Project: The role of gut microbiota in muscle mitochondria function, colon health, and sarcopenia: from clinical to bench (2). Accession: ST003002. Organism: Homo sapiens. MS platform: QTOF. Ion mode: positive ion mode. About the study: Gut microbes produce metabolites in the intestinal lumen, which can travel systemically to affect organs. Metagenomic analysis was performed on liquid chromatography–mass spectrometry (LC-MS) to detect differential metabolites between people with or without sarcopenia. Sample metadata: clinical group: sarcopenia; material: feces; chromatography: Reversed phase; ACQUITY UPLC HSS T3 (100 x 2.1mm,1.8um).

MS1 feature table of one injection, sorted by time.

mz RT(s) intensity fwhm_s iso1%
84.1 124 4.6e2 16 -
260.1 124 2.0e3 2 -
91.0 125 3.1e2 6 -
71.1 126 1.8e3 5 -
319.1 126 4.4e2 5 -
113.0 126 1.7e3 6 -
263.1 126 1.1e3 4 -
675.1 126 1.0e3 4 -
138.0 126 8.1e2 7 -
376.0 126 6.4e2 3 -
172.0 126 6.0e2 4 -
147.0 126 4.2e2 7 -
71.0 126 3.7e2 4 -
88.1 127 5.1e2 3 -
204.1 127 5.0e2 2 -
143.0 128 1.1e3 8 -
69.5 128 3.4e2 15 -
286.2 128 3.3e2 2 -
103.0 128 1.0e3 95 -
295.2 128 6.8e2 4 -
161.0 128 2.4e2 3 -
289.2 129 7.8e2 5 -
199.1 129 7.6e2 3 -
271.1 129 6.4e2 3 -
341.2 129 3.7e2 2 -
211.1 129 2.5e2 2 -
127.0 129 6.4e2 2 -
311.1 129 6.4e2 3 -
306.1 129 5.1e2 2 -
57.0 129 3.2e2 4 -
125.0 130 5.4e2 22 -
165.1 130 4.7e2 6 -
334.2 130 4.2e2 2 -
272.9 130 4.2e2 46 -
132.1 130 2.7e2 2 -
128.0 130 2.3e2 4 -
164.1 130 6.5e2 3 -
278.2 130 5.7e2 3 -
173.1 131 1.7e3 2 -
253.2 131 5.6e2 4 -
